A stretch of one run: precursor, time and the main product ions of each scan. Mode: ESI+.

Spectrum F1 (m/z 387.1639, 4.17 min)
167.0780 64%; 191.0804 29%; 247.0862 35%; 249.1052 35%; 276.0891 31%;
277.0992 44%; 293.0946 31%; 305.0959 100%; 319.1110 34%; 337.1257 62%

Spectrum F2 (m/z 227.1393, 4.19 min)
79.0592 9%; 91.0584 18%; 95.0534 14%; 97.0697 10%; 105.0393 100%;
109.1055 11%; 119.0571 22%; 123.0884 9%; 149.0673 61%; 150.0716 10%

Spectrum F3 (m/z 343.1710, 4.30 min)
105.0389 100%; 123.0870 12%; 125.1032 8%; 127.1184 7%; 155.1142 9%;
163.0836 84%; 164.0860 9%; 193.1686 9%; 211.1794 9%; 293.2251 8%

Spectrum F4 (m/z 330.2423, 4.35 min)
105.0386 27%; 121.1072 4%; 125.0656 13%; 127.1162 7%; 149.0669 100%;
150.0701 7%; 163.1203 8%; 181.1317 6%; 191.1159 8%; 209.1269 32%

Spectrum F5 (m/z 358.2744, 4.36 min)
95.0547 7%; 95.0913 7%; 105.0388 87%; 111.0862 9%; 149.0694 6%;
149.1010 7%; 151.0808 6%; 163.0836 100%; 164.0866 7%; 209.1247 16%

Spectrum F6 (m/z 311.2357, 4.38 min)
105.0387 39%; 107.0914 14%; 119.0919 11%; 123.0869 14%; 125.0665 11%;
125.1019 9%; 127.1183 9%; 149.0667 100%; 149.1032 11%; 189.1366 9%

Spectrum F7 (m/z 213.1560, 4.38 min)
77.0426 6%; 95.0544 15%; 105.0387 100%; 106.0425 8%; 135.1241 7%;
149.0666 43%; 150.0700 7%

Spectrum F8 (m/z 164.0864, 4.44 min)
77.0430 18%; 95.0542 27%; 105.0397 100%; 106.0433 9%

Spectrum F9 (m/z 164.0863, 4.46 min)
77.0428 18%; 95.0539 33%; 105.0397 100%; 106.0443 7%

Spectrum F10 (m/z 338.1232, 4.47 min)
105.0368 39%; 137.0652 22%; 150.9897 39%; 167.0797 29%; 197.0202 24%;
215.0313 42%; 285.0744 23%; 335.2017 37%; 336.2008 100%; 338.1239 57%

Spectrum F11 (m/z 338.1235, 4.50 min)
95.0897 34%; 105.0375 93%; 107.0904 61%; 109.0724 35%; 145.1104 33%;
163.0841 37%; 167.0760 65%; 215.0326 83%; 336.1996 100%; 338.1258 72%

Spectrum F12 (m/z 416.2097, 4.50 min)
99.0503 7%; 105.0393 8%; 125.1020 6%; 135.0860 6%; 147.1236 7%;
149.0666 100%; 150.0710 8%; 167.0751 5%; 197.0223 5%; 414.3473 18%

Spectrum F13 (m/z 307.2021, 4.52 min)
105.0386 35%; 105.0748 11%; 123.0861 12%; 125.1008 12%; 149.1050 12%;
197.0198 13%; 215.0346 23%; 229.0422 13%; 291.2095 13%; 307.2016 100%

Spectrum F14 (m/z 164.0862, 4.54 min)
77.0429 22%; 95.0538 34%; 105.0399 100%; 106.0439 7%

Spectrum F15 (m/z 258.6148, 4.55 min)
95.0538 6%; 105.0386 100%; 106.0418 11%; 160.9986 9%; 163.0827 34%;
179.0098 26%; 197.0214 48%; 215.0324 71%; 216.0360 7%; 233.0439 6%

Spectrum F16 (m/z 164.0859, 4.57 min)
77.0426 20%; 95.0537 33%; 105.0397 100%; 106.0428 9%

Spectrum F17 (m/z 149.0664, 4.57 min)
77.0432 21%; 95.0534 37%; 96.0563 4%; 105.0394 100%; 106.0422 12%;
149.0667 18%

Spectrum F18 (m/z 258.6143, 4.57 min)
105.0386 100%; 106.0423 9%; 160.9978 8%; 163.0825 37%; 164.0870 5%;
179.0083 17%; 197.0215 31%; 211.0376 4%; 215.0319 53%; 216.0368 6%

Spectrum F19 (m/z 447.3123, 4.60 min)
105.0387 4%; 123.0867 3%; 149.0674 3%; 163.0827 8%; 215.0312 6%;
227.1353 3%; 261.1208 4%; 445.2483 3%; 445.2820 2%; 447.3118 100%

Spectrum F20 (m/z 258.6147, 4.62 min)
105.0388 74%; 106.0420 7%; 160.9983 16%; 163.0829 28%; 179.0099 33%;
191.0673 6%; 197.0211 61%; 215.0323 100%; 216.0357 10%; 233.0439 6%

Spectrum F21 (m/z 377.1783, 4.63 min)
105.0386 24%; 179.0100 22%; 197.0210 42%; 197.0922 24%; 206.0971 12%;
209.0778 12%; 215.0323 75%; 258.1132 100%; 295.0982 54%; 313.1093 30%

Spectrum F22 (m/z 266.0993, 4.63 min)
105.0389 66%; 148.9963 24%; 150.9912 100%; 169.0020 56%; 191.0251 11%;
194.9831 12%; 209.0352 35%; 212.9938 35%; 231.0043 15%; 253.0260 33%

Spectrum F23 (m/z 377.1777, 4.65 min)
105.0386 32%; 179.0097 30%; 197.0205 61%; 197.0917 23%; 206.0969 14%;
209.0765 15%; 215.0318 98%; 258.1125 100%; 295.0980 71%; 313.1083 36%

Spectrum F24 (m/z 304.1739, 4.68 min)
105.0379 40%; 179.0087 31%; 191.0665 17%; 197.0210 57%; 215.0308 100%;
229.0850 16%; 231.0999 23%; 247.0945 29%; 269.1162 62%; 287.1281 65%

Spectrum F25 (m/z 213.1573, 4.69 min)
79.0584 11%; 81.0749 17%; 91.0575 17%; 93.0737 13%; 95.0542 13%;
105.0383 100%; 106.0412 7%; 107.0894 16%; 133.1079 8%; 149.0658 43%

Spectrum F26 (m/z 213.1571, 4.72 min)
77.0418 8%; 81.0732 12%; 91.0546 5%; 93.0760 5%; 95.0534 10%;
105.0382 100%; 105.0741 4%; 106.0413 11%; 149.0657 33%

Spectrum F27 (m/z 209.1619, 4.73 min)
77.0417 8%; 95.0537 14%; 105.0382 100%; 149.0655 48%

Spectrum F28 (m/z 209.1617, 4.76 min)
77.0420 11%; 95.0527 11%; 105.0378 100%; 105.0741 5%; 149.0652 50%;
169.0837 5%; 193.0831 5%

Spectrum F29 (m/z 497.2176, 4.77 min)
117.0739 6%; 133.1063 4%; 175.1180 9%; 259.1044 16%; 261.1195 100%;
262.1232 11%; 317.1490 6%; 377.1711 13%; 437.1955 19%; 497.2183 23%

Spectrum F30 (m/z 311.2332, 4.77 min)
95.0903 11%; 99.0480 9%; 105.0379 68%; 123.0854 8%; 143.0746 16%;
147.1228 7%; 149.0658 100%; 150.0708 7%; 215.0320 7%; 309.2141 23%

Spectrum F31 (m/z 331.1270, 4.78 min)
105.0372 29%; 149.0658 100%; 150.0702 9%; 331.1276 24%

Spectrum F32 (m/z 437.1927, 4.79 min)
175.1197 12%; 235.1422 26%; 317.1484 7%; 377.1719 18%; 435.1781 100%;
435.2534 11%; 435.2874 12%; 437.1888 10%

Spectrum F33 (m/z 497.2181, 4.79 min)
117.0742 7%; 175.1173 10%; 259.1035 100%; 260.1071 13%; 261.1188 83%;
262.1222 9%; 317.1469 7%; 377.1714 11%; 437.1938 21%; 497.2171 22%

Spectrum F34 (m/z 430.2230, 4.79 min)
97.1057 21%; 125.1011 58%; 149.0661 39%; 171.1087 32%; 175.1185 28%;
189.1195 55%; 227.1363 80%; 235.1429 39%; 245.1475 100%; 415.2461 13%

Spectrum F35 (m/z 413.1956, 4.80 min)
83.0892 20%; 97.1056 53%; 105.0372 20%; 107.0893 25%; 125.1013 100%;
149.0653 46%; 171.1088 33%; 189.1199 54%; 227.1351 38%; 261.1225 25%

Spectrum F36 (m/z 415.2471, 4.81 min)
83.0893 14%; 97.1046 43%; 107.0891 27%; 125.1014 100%; 135.0860 12%;
149.0644 15%; 171.1076 21%; 189.1192 42%; 227.1358 22%; 415.2459 33%

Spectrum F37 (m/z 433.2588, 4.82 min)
97.1047 29%; 125.1011 68%; 153.0957 9%; 171.1075 32%; 189.1190 56%;
227.1362 84%; 228.1385 11%; 245.1472 100%; 246.1499 12%; 397.2358 10%

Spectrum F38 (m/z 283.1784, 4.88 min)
105.0373 5%; 107.0530 100%; 108.0565 8%; 133.0701 15%; 147.0856 12%;
189.1332 4%; 245.0785 4%

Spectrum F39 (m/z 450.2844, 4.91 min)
125.1009 52%; 171.1070 32%; 189.1194 49%; 227.1351 100%; 245.1475 54%;
397.2359 24%; 415.2472 30%; 447.2481 21%; 447.2794 20%; 448.2946 23%

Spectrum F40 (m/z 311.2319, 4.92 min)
93.0749 10%; 95.0531 10%; 95.0901 10%; 105.0372 47%; 105.0733 14%;
107.0900 12%; 125.1015 14%; 149.0645 100%; 149.1006 13%; 215.0332 12%

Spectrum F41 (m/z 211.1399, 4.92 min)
77.0421 5%; 95.0518 12%; 105.0379 100%; 106.0404 6%; 149.0655 56%

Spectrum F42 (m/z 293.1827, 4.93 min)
91.0585 39%; 95.0528 100%; 107.0540 38%; 107.0880 52%; 131.0896 37%;
149.1012 55%; 151.1171 44%; 163.1153 40%; 197.0178 46%; 215.0287 71%

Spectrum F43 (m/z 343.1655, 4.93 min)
105.0373 84%; 123.0835 13%; 154.0695 9%; 156.0865 68%; 157.0938 22%;
163.0812 100%; 164.0853 9%; 193.1304 9%; 204.0512 16%; 277.1524 7%

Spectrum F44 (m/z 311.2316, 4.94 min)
95.0890 19%; 105.0372 58%; 107.0891 13%; 109.1046 26%; 125.0641 15%;
133.1048 16%; 149.0647 100%; 151.1176 17%; 163.1164 15%; 293.2193 29%

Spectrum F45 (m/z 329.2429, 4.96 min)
95.0893 16%; 105.0372 30%; 109.1051 26%; 139.1160 36%; 149.0648 100%;
151.1172 13%; 155.1123 17%; 157.1281 33%; 173.1232 20%; 293.2202 31%

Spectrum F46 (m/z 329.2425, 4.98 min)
81.0731 10%; 105.0370 32%; 107.0891 13%; 119.0891 10%; 125.1013 13%;
147.1222 10%; 149.0648 100%; 193.1303 36%; 211.1404 45%; 293.2208 27%

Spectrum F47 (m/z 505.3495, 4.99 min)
105.0363 7%; 125.1004 8%; 227.1362 15%; 233.0862 12%; 245.1444 9%;
265.1513 7%; 267.1649 7%; 285.1104 10%; 503.3128 16%; 505.3492 100%

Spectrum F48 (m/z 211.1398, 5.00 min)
77.0418 6%; 81.0736 7%; 83.0526 6%; 91.0574 5%; 95.0524 19%;
95.0884 4%; 105.0376 100%; 105.0724 6%; 106.0405 8%; 149.0646 47%

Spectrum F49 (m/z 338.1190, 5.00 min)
99.0479 38%; 105.0376 100%; 133.1053 34%; 149.0636 88%; 149.1001 34%;
153.0974 32%; 215.0322 85%; 247.0952 76%; 285.1107 37%; 338.1213 54%

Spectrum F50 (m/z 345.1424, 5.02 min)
105.0373 100%; 106.0395 7%; 135.0505 8%; 149.0645 12%; 151.1174 5%;
155.1146 7%; 157.1298 6%; 163.0810 84%; 164.0846 8%; 179.0755 8%

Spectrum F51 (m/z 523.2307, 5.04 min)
117.0744 23%; 201.1325 24%; 343.1621 20%; 403.1848 31%; 463.2087 72%;
520.3161 23%; 520.3513 20%; 521.2900 28%; 521.3608 78%; 523.2324 100%

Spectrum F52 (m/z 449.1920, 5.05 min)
125.1000 7%; 203.1367 7%; 227.1334 9%; 241.1521 7%; 245.1456 7%;
259.1623 6%; 333.1048 28%; 447.2542 7%; 447.2889 6%; 449.1909 100%

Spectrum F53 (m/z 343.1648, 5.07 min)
95.0884 6%; 105.0372 84%; 106.0413 8%; 149.0652 10%; 149.1007 5%;
163.0808 100%; 163.1175 7%; 164.0841 13%; 197.0204 4%

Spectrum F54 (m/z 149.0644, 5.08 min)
77.0409 19%; 95.0526 28%; 105.0379 100%; 106.0415 8%; 149.0648 12%

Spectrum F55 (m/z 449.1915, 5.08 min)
125.0995 5%; 133.0697 33%; 149.0639 6%; 227.1362 5%; 229.0760 4%;
271.2148 9%; 333.1039 20%; 447.2487 16%; 447.2855 8%; 449.1918 100%

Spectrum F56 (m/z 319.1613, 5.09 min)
95.0929 5%; 105.0373 14%; 123.0863 5%; 149.0643 14%; 150.0670 19%;
151.0732 9%; 197.0188 6%; 197.1217 18%; 215.0301 11%; 319.1607 100%

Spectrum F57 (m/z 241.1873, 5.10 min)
95.0521 7%; 105.0374 100%; 106.0405 11%; 163.0808 22%

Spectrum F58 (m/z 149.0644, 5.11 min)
77.0424 30%; 95.0529 42%; 105.0381 100%; 106.0417 7%; 149.0652 17%

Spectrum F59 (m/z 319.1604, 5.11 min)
105.0381 11%; 145.1062 6%; 149.0660 21%; 150.0695 9%; 151.0702 13%;
197.1198 17%; 213.0931 6%; 215.0310 9%; 247.0974 6%; 319.1620 100%

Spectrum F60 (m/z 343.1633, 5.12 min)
95.0879 9%; 105.0372 100%; 106.0411 11%; 121.0315 6%; 133.1054 5%;
135.0860 5%; 149.0649 14%; 163.0804 99%; 164.0815 8%; 263.2081 6%

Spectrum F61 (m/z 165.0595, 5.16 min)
77.0419 22%; 84.9629 8%; 95.0524 29%; 105.0415 73%; 106.0418 8%;
111.0485 5%; 121.0333 100%; 122.0358 8%; 163.0813 7%; 165.0620 13%

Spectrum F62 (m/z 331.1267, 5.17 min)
105.0368 30%; 113.0631 14%; 121.0319 50%; 149.0641 100%; 150.0677 9%;
165.0591 55%; 166.0630 5%

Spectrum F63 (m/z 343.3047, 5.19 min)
105.0367 15%; 163.0800 16%; 183.1803 5%; 240.2390 100%; 241.2422 18%

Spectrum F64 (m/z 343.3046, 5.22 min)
105.0368 42%; 163.0799 34%; 183.1792 8%; 240.2387 100%; 241.2428 14%

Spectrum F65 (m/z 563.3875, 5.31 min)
125.0984 2%; 189.1180 3%; 227.1342 7%; 245.1460 3%; 261.1161 3%;
323.1902 3%; 351.2230 2%; 560.3390 2%; 561.3499 17%; 563.3860 100%

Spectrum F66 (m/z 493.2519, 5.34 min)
123.0845 14%; 145.1061 12%; 149.1349 10%; 197.0171 11%; 249.1136 10%;
285.0731 15%; 490.3103 11%; 491.2750 34%; 491.3026 45%; 493.2520 100%

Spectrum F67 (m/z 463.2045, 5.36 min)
149.0642 5%; 227.1344 2%; 233.0858 6%; 243.0877 2%; 347.1174 21%;
348.1207 4%; 461.2224 2%; 461.2621 5%; 461.2907 3%; 463.2044 100%

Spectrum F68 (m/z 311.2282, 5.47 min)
81.0729 9%; 93.0731 12%; 95.0885 8%; 105.0365 54%; 107.0884 10%;
109.1043 8%; 119.0888 9%; 121.1045 12%; 149.0635 100%; 149.0999 9%

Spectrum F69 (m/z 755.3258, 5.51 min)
253.1640 10%; 313.1858 8%; 385.1976 6%; 515.2375 5%; 575.2562 8%;
635.2790 19%; 636.2840 5%; 695.3032 42%; 696.3044 15%; 755.3258 100%

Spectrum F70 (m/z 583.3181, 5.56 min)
133.0901 10%; 153.0910 9%; 211.0993 10%; 227.1347 10%; 267.1600 31%;
337.1098 41%; 395.2114 17%; 580.3599 16%; 581.3384 35%; 583.3191 100%

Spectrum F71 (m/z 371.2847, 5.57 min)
81.0730 9%; 97.1039 10%; 105.0359 9%; 109.1031 13%; 135.1188 9%;
149.0623 17%; 151.1141 10%; 215.0258 10%; 369.2727 13%; 371.2831 100%

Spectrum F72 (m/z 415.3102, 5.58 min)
95.0885 3%; 105.0362 6%; 107.0867 4%; 119.0866 10%; 135.0827 5%;
137.0979 5%; 149.0624 5%; 179.1101 3%; 413.2946 13%; 415.3104 100%

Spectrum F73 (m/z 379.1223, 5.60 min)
105.0363 6%; 109.0681 3%; 145.1040 3%; 149.0625 11%; 151.1130 3%;
155.1105 3%; 193.1277 3%; 215.1336 3%; 377.2343 7%; 379.1213 100%

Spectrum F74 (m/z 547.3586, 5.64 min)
125.0987 19%; 189.1159 16%; 227.1311 18%; 233.0833 22%; 335.2245 14%;
337.1099 100%; 338.1140 24%; 387.2448 18%; 545.3195 19%; 545.3567 33%

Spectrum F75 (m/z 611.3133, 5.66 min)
125.0971 5%; 211.0988 9%; 337.1093 5%; 365.1418 6%; 423.2068 23%;
424.2129 7%; 437.2222 7%; 608.3634 4%; 609.3530 10%; 611.3139 100%

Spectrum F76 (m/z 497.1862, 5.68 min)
233.0826 34%; 234.0845 4%; 261.1158 3%; 381.1003 32%; 382.1039 6%;
497.1863 100%

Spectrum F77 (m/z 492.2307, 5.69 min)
105.0356 17%; 149.0302 4%; 149.0623 100%; 150.0654 9%; 163.0801 6%;
193.0907 10%; 233.0829 23%; 381.1010 26%; 489.3432 4%

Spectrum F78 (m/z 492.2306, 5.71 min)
105.0361 39%; 149.0255 50%; 149.0625 88%; 163.0783 100%; 164.0829 14%;
193.0893 12%; 233.0812 30%; 277.0726 39%; 381.0984 25%; 489.2930 25%

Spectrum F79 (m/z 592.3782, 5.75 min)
125.0972 61%; 171.1059 42%; 189.1144 71%; 227.1326 100%; 245.1399 37%;
337.1091 36%; 369.2341 33%; 387.2445 52%; 589.3423 41%; 589.4006 60%

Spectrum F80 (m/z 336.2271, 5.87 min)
105.0356 54%; 149.0605 36%; 150.0667 31%; 215.0211 39%; 217.0762 26%;
229.0795 33%; 247.0910 39%; 259.1728 24%; 294.2466 58%; 336.2266 100%

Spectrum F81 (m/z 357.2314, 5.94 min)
105.0352 72%; 107.0861 11%; 121.0301 95%; 133.0655 11%; 149.0644 12%;
161.0635 8%; 163.0775 100%; 179.0718 79%; 180.0771 8%; 355.2876 12%

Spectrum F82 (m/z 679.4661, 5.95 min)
335.2220 14%; 337.1081 30%; 338.1092 5%; 365.1408 66%; 365.2339 5%;
366.1440 15%; 367.1617 9%; 367.2136 25%; 677.4483 7%; 679.4664 100%

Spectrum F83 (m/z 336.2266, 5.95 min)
105.0379 70%; 133.1054 52%; 149.0619 100%; 151.0681 44%; 215.0232 69%;
231.0936 41%; 263.1143 49%; 294.2465 60%; 334.2111 52%; 336.2221 58%

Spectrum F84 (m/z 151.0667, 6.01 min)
77.0403 26%; 95.0507 35%; 96.0542 4%; 105.0366 100%; 106.0395 16%;
149.0616 18%

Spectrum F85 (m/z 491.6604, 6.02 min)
105.0349 40%; 149.0615 61%; 215.0248 11%; 285.0674 11%; 334.0998 100%;
335.1023 13%; 371.0837 12%; 389.0946 10%; 475.1108 29%; 476.1143 8%

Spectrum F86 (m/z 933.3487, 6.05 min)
469.0510 9%; 619.2298 100%; 620.2332 36%; 621.2319 11%; 637.2405 12%

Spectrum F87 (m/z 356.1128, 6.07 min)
105.0351 44%; 149.0617 100%; 197.0144 7%; 215.0255 11%; 311.0834 4%

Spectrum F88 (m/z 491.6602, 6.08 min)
105.0348 44%; 149.0616 65%; 215.0249 13%; 285.0670 10%; 334.1000 100%;
335.1032 13%; 371.0840 13%; 389.0949 10%; 475.1109 28%; 476.1145 8%

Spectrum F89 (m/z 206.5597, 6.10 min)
77.0390 9%; 95.0516 31%; 105.0361 100%; 106.0385 9%; 150.9863 26%;
160.9919 17%; 168.9957 14%; 179.0047 31%; 197.0143 81%; 198.0167 9%

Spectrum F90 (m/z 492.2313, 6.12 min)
105.0348 45%; 149.0616 70%; 215.0262 12%; 285.0671 11%; 334.1001 100%;
335.1027 10%; 371.0843 12%; 389.0958 9%; 475.1104 27%; 476.1142 7%

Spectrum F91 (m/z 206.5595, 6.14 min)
77.0398 21%; 95.0509 30%; 105.0362 100%; 106.0382 7%; 117.0023 6%;
150.9861 34%; 160.9906 11%; 168.9976 17%; 179.0044 31%; 197.0132 63%

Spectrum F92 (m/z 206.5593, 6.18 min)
84.9605 6%; 95.0494 15%; 105.0358 100%; 117.0013 7%; 149.9920 6%;
150.9864 11%; 160.9928 14%; 168.9947 15%; 179.0032 33%; 197.0148 52%

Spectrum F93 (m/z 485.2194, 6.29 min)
97.1027 8%; 105.0339 28%; 123.0816 8%; 133.1036 9%; 149.0619 37%;
253.1429 100%; 254.1456 16%; 319.1548 40%; 334.0960 9%; 483.3047 12%

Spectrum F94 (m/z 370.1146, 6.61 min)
95.0490 4%; 105.0339 100%; 106.0378 9%; 150.9845 7%; 163.0757 41%;
209.0256 11%; 253.0160 18%

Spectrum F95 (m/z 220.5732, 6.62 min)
77.0402 12%; 95.0492 19%; 105.0353 91%; 150.9844 57%; 151.9875 8%;
160.9924 10%; 168.9949 32%; 179.0025 25%; 197.0126 62%; 215.0225 100%

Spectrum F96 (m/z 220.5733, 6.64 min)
77.0407 12%; 95.0498 18%; 105.0352 89%; 150.9846 34%; 160.9909 15%;
168.9946 27%; 179.0018 30%; 197.0131 60%; 215.0227 100%; 216.0315 9%

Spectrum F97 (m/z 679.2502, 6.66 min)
337.1045 100%; 338.1080 18%; 365.1361 72%; 366.1400 16%; 676.4019 4%;
676.9014 4%

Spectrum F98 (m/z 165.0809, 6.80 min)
77.0394 24%; 95.0493 33%; 105.0354 100%; 106.0385 14%

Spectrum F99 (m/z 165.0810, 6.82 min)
77.0393 23%; 95.0495 34%; 105.0353 100%; 106.0382 15%

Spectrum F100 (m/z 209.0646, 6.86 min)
77.0392 11%; 95.0499 14%; 105.0340 100%; 149.0603 40%; 171.0334 5%;
179.0025 14%; 185.0482 5%; 189.0406 9%; 197.0130 25%; 203.0600 6%

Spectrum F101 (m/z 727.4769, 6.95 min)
89.0628 56%; 121.0683 29%; 133.0901 100%; 144.0816 23%; 177.1174 51%;
247.2126 61%; 291.2408 42%; 724.4474 59%; 724.9523 43%; 725.4526 25%

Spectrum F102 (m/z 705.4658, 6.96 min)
89.0626 40%; 121.0684 26%; 124.0847 19%; 133.0903 88%; 177.1175 41%;
247.2127 50%; 291.2400 36%; 365.1464 100%; 702.4329 48%; 702.9369 35%

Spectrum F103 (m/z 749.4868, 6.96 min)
89.0629 52%; 133.0900 100%; 144.0817 33%; 166.0950 27%; 177.1175 57%;
247.2127 60%; 291.2404 48%; 746.4609 68%; 746.9654 59%; 747.4733 32%

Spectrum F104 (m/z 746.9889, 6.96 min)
89.0627 50%; 121.0686 21%; 133.0900 100%; 144.0811 22%; 147.0851 17%;
166.0954 20%; 177.1177 52%; 247.2125 57%; 291.2405 50%; 451.2407 16%

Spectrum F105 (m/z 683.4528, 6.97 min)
89.0627 52%; 121.0686 34%; 133.0901 100%; 165.0961 22%; 177.1177 50%;
247.2129 63%; 291.2405 40%; 680.4186 71%; 680.9211 53%; 681.4250 29%

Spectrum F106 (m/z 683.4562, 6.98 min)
89.0637 60%; 121.0699 36%; 133.0915 100%; 144.0836 22%; 177.1197 51%;
247.2158 60%; 291.2435 37%; 680.4260 90%; 680.9280 66%; 681.4320 33%

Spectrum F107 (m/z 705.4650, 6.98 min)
89.0635 50%; 121.0696 32%; 133.0915 95%; 177.1192 48%; 247.2152 58%;
291.2435 47%; 365.1501 100%; 702.4409 96%; 702.9433 66%; 703.4453 35%

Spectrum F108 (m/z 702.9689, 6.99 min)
89.0637 56%; 121.0698 29%; 133.0911 100%; 144.0828 25%; 165.0977 20%;
166.0974 22%; 177.1190 48%; 247.2154 62%; 291.2430 45%; 365.1502 44%

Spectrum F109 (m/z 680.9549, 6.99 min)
89.0640 63%; 121.0697 40%; 133.0914 100%; 144.0830 26%; 166.0973 24%;
177.1194 51%; 247.2155 70%; 291.2435 52%; 337.1169 24%; 365.1505 53%

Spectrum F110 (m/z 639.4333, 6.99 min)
89.0637 42%; 121.0699 32%; 133.0916 75%; 165.0975 18%; 177.1192 36%;
247.2154 49%; 291.2437 31%; 636.3982 100%; 636.9007 64%; 637.4032 34%

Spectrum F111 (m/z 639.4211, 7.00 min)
89.0636 43%; 121.0695 31%; 133.0911 73%; 177.1189 37%; 247.2151 45%;
291.2429 27%; 451.2467 19%; 636.3981 100%; 636.8995 76%; 637.4011 35%

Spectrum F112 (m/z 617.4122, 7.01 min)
89.0636 38%; 121.0694 29%; 133.0912 64%; 177.1187 28%; 247.2157 43%;
291.2436 22%; 407.2196 15%; 614.3843 100%; 614.8858 62%; 615.3863 29%

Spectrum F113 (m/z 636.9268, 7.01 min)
89.0635 57%; 121.0698 44%; 133.0915 100%; 144.0834 27%; 147.0859 23%;
177.1190 53%; 247.2152 72%; 291.2431 49%; 451.2482 23%; 633.4410 26%

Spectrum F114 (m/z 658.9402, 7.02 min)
89.0637 62%; 121.0695 38%; 133.0913 100%; 144.0831 31%; 147.0868 25%;
165.0975 28%; 177.1192 47%; 247.2153 65%; 291.2431 47%; 365.1504 62%

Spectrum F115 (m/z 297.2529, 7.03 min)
81.0736 28%; 93.0732 10%; 95.0893 38%; 107.0896 11%; 109.1052 20%;
135.1226 13%; 155.1491 27%; 169.1287 100%; 170.1321 12%; 279.2428 8%

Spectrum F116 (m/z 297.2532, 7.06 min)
79.0579 12%; 81.0734 33%; 93.0729 11%; 95.0892 40%; 107.0897 12%;
109.1053 22%; 121.1055 9%; 135.1228 16%; 155.1494 22%; 169.1288 100%

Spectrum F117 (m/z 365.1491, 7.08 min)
85.1056 4%; 89.0632 10%; 95.0882 3%; 105.0380 6%; 107.0897 3%;
195.1289 3%; 241.2261 5%; 243.1094 10%; 353.2129 4%; 365.1492 100%

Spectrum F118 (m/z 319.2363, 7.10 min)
89.0642 7%; 105.0388 15%; 149.0650 15%; 150.0698 17%; 151.0690 7%;
183.1447 10%; 207.0624 10%; 251.0903 7%; 317.2099 19%; 319.2341 100%

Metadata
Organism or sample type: Homo sapiens
Mass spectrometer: maXis
Preparation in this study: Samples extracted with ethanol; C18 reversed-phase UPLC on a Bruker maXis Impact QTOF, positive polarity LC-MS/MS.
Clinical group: healthy late preterm infant
Material: oral cavity swab
Method: C18 RP-UPLC maXis Impact positive mode
